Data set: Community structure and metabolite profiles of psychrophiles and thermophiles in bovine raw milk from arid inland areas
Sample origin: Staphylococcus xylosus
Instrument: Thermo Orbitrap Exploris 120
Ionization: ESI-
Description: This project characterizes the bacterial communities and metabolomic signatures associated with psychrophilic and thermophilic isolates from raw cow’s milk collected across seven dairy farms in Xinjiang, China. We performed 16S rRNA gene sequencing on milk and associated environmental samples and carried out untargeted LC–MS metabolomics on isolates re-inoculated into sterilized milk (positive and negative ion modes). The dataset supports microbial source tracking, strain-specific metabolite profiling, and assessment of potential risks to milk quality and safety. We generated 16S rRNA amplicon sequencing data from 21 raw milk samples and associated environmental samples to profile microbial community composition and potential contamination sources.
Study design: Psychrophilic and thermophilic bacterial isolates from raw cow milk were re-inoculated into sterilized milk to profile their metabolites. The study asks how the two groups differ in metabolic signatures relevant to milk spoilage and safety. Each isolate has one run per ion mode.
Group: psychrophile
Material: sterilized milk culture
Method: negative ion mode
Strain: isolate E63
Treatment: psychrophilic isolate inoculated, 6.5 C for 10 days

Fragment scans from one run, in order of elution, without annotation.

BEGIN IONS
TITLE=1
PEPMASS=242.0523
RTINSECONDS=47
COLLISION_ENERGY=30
51.3151 61
69.7828 79
72.4465 70
75.6116 74
82.7586 72
91.3774 69
99.3981 100
126.0704 78
139.3561 71
194.2980 78
END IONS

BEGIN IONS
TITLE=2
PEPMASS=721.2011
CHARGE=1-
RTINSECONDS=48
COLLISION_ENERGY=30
88.1024 24
202.8905 25
336.6931 26
379.0842 100
484.2894 29
540.8812 30
595.6823 29
END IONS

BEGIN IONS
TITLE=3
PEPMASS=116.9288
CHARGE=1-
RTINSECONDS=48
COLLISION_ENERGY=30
44.9951 1
73.0297 4
99.9260 2
116.9290 100
END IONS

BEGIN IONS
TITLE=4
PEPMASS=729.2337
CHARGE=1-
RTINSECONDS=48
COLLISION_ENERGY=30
95.5771 15
112.9808 16
117.6126 16
146.4894 15
171.5152 16
178.5951 16
341.1093 100
END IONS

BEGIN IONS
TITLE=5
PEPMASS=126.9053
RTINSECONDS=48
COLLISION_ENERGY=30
41.9987 5
69.0711 2
126.9054 100
END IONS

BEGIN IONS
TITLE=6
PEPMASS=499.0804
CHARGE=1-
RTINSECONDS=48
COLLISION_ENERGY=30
154.0653 16
156.9642 100
192.6653 20
417.0517 18
END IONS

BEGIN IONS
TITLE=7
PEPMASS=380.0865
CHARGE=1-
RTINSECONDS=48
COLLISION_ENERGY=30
62.9313 87
247.2566 85
298.3060 94
343.1723 100
END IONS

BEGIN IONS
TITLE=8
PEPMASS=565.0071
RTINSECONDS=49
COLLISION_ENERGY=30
61.9888 100
101.9163 54
117.0111 50
479.9478 55
END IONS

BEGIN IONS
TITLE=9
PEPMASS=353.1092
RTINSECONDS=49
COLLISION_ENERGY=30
80.1795 100
114.6897 93
END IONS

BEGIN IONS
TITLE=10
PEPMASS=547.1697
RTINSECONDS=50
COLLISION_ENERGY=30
66.9146 3
205.0526 6
230.8899 4
277.0749 11
307.0844 6
339.9663 3
366.1093 9
367.1063 100
368.1089 6
END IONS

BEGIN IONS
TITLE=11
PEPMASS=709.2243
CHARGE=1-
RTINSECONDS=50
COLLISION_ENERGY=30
187.0418 7
205.0534 7
277.0744 15
366.1099 7
367.1059 100
368.1108 5
439.1294 7
469.1377 9
529.1628 20
701.2777 5
END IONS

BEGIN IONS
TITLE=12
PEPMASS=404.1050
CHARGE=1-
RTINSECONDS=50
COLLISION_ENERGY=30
61.9885 100
END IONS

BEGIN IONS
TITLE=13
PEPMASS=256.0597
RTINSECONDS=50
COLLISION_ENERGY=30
95.9180 40
125.0362 100
194.0128 34
END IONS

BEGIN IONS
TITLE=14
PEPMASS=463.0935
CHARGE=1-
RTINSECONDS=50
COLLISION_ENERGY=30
56.0296 89
56.4876 83
121.7422 100
126.5376 77
324.5150 94
END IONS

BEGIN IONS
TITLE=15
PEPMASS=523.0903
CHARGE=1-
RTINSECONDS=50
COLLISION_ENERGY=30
84.5007 13
112.9860 100
125.1139 16
230.7260 14
356.0986 15
END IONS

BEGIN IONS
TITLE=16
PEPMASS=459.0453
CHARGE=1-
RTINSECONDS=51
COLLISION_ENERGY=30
101.0817 34
113.9718 39
116.9288 100
233.1393 41
265.0747 37
351.4035 35
END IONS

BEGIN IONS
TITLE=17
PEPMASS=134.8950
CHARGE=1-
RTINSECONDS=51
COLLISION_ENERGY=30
48.3834 9
94.3592 9
134.8950 100
END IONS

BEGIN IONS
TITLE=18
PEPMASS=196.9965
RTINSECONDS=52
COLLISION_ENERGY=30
86.0074 8
87.0037 100
196.9967 2
END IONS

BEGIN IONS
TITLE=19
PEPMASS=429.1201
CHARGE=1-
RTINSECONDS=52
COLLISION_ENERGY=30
56.6138 92
63.9731 100
241.1811 88
298.8781 83
END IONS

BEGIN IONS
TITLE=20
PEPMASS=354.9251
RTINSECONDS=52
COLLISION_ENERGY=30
51.7629 18
56.8635 14
98.2874 18
112.9865 21
218.9507 100
END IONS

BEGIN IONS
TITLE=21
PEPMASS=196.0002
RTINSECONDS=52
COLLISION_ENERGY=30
86.0073 50
87.0036 100
196.0006 3
END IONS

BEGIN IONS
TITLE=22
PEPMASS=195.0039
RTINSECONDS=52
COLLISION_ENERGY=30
86.0073 100
87.0037 48
END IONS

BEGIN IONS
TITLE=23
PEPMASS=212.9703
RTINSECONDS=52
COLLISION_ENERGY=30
86.0072 9
87.0036 100
END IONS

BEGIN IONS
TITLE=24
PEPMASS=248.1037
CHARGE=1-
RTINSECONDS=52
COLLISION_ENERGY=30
77.8296 14
87.0036 100
87.5216 14
92.9087 13
135.4603 13
146.1305 12
153.5683 15
226.4743 14
END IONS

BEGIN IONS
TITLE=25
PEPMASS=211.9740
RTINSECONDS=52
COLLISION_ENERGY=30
86.0073 52
87.0036 100
END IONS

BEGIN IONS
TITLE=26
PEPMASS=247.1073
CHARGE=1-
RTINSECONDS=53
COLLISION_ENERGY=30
59.9267 30
72.9883 26
86.0074 56
87.0038 100
END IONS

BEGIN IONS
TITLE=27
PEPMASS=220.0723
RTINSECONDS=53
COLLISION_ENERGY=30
55.7682 16
72.9009 16
87.0037 100
128.1277 18
142.4684 19
211.7427 17
END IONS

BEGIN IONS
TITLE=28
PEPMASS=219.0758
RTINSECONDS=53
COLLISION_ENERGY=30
86.0073 37
87.0037 87
112.9859 100
146.0048 7
END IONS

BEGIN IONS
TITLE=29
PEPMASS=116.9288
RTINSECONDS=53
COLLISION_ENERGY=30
49.9939 4
73.0300 9
108.9556 3
116.9289 100
END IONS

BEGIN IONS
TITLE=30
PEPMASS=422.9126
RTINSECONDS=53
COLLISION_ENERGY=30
60.1239 17
61.1751 18
81.1596 16
105.2892 18
135.0811 14
135.7826 14
167.7462 16
218.9500 100
279.4843 21
END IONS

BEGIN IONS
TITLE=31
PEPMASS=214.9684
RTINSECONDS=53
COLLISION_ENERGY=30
52.4240 16
63.1470 16
67.7312 14
71.1138 15
73.9051 15
87.0038 100
END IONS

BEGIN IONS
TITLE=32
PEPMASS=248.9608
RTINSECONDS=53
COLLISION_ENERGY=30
68.0106 54
87.0036 71
112.9860 100
116.0835 62
END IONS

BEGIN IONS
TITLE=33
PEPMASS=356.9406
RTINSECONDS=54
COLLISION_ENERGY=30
112.9866 100
140.0703 35
196.0915 37
228.2159 36
END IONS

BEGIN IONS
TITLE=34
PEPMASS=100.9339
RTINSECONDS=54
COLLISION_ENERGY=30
57.0349 17
59.0141 19
73.0298 61
100.9339 100
END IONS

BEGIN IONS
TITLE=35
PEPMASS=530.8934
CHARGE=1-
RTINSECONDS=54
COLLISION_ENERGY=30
111.8831 48
112.8467 50
218.9513 100
281.1370 53
462.2147 49
472.3504 61
END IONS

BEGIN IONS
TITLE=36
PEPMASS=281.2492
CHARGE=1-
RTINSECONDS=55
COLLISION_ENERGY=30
155.1220 15
281.2489 100
END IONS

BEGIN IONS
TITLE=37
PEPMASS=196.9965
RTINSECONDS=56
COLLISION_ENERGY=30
56.9440 27
87.0038 71
124.0513 25
178.8940 100
END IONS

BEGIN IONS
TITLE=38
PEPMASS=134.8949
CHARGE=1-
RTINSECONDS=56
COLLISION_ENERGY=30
67.6911 10
75.3388 9
98.4406 10
134.8952 100
END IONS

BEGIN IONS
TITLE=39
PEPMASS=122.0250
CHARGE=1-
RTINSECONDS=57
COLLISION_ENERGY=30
53.0168 11
56.9083 12
81.0465 11
90.0455 14
94.0303 16
114.0050 12
122.0251 100
END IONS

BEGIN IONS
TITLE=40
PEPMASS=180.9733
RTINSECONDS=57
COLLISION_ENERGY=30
43.2844 67
44.9984 81
54.7533 64
90.3640 68
138.0572 100
END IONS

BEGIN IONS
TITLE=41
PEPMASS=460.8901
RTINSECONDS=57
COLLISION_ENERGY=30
62.6840 33
89.1287 31
134.6318 35
240.0621 33
256.9277 100
324.9156 59
END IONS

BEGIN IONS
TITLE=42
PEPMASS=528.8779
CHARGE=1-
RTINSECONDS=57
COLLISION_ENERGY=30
83.0666 55
97.9371 63
136.0814 52
184.1203 53
230.9784 61
318.3431 67
324.9157 100
END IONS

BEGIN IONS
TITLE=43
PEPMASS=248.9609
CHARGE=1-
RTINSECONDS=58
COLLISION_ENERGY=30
54.6050 39
60.2441 37
106.4677 46
112.9862 100
231.4061 50
234.1444 50
END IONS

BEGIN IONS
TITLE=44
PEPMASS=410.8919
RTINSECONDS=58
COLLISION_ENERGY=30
50.0429 72
50.9956 84
51.9675 75
54.0026 85
64.0808 77
109.1235 80
109.8820 74
115.9336 81
122.0707 100
158.9461 71
165.1607 79
170.0371 85
197.9341 76
210.0438 70
212.2305 81
243.1767 79
258.9392 85
263.2343 72
367.7363 78
372.3651 96
395.4562 80
402.3137 100
END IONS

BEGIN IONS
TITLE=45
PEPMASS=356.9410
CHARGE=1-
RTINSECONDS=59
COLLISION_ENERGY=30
55.9497 50
105.5895 52
112.9860 100
120.1848 49
141.7277 53
END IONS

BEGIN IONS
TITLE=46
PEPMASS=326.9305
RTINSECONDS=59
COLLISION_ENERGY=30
53.9943 37
63.9059 31
67.9087 37
135.1524 34
190.9552 100
301.2738 37
END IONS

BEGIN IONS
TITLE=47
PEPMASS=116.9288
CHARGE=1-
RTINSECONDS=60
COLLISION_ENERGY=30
73.0297 2
77.9208 1
99.9262 2
116.9288 100
END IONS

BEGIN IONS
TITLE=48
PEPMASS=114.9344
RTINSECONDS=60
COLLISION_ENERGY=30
52.3656 10
53.0478 10
53.3119 11
62.0957 13
70.4591 12
82.7828 12
97.8974 12
114.9345 100
END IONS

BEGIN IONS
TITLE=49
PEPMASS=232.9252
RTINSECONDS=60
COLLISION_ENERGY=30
65.4936 26
128.5294 28
196.6678 30
214.9148 43
232.9257 100
END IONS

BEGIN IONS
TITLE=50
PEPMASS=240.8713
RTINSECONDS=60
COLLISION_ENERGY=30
100.0619 20
173.0460 21
240.8715 100
END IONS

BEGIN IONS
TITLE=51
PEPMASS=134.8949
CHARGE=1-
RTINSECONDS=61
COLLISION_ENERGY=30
52.0032 7
98.9890 10
134.8953 100
END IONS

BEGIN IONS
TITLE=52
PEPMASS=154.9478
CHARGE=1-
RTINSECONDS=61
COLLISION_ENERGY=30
51.0531 21
56.5964 19
61.6921 21
111.0202 43
141.6940 20
154.9479 100
END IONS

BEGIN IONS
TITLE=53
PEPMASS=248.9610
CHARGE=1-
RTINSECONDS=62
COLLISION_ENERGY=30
62.1632 84
97.1070 72
112.9860 100
176.0694 74
END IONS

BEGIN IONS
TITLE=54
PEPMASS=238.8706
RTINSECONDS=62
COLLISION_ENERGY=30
57.6736 27
238.8705 100
END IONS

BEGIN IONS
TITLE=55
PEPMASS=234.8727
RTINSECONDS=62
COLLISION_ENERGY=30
64.0734 31
190.0573 36
218.7743 30
234.8740 100
END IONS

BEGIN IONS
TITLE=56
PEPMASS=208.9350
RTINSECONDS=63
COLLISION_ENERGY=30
55.7318 100
64.0500 68
66.5920 67
87.0267 93
197.9882 72
END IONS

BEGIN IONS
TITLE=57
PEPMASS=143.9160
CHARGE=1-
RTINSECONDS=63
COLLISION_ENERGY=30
74.0174 22
99.9264 100
122.8439 25
END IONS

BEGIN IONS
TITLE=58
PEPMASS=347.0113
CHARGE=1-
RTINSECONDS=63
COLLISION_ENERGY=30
55.0596 81
55.6158 85
61.2310 100
75.6501 84
84.0782 89
149.3882 86
186.5985 89
260.6291 83
END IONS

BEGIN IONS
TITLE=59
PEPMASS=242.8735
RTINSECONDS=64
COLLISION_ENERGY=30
68.4278 21
242.8737 100
END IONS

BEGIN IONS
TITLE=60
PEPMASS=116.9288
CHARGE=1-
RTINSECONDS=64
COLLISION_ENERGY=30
73.0297 2
99.9261 2
116.9289 100
END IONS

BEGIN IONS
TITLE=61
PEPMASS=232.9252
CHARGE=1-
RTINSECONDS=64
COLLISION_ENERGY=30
56.6962 32
68.6153 30
97.4576 28
101.2463 32
169.7751 28
214.9141 66
232.9265 100
END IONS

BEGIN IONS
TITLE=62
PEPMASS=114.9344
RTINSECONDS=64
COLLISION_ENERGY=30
46.1535 10
55.5610 9
62.7996 9
89.5983 9
114.9345 100
END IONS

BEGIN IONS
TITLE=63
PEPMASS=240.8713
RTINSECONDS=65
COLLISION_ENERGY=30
173.0460 20
222.8608 17
240.8711 100
END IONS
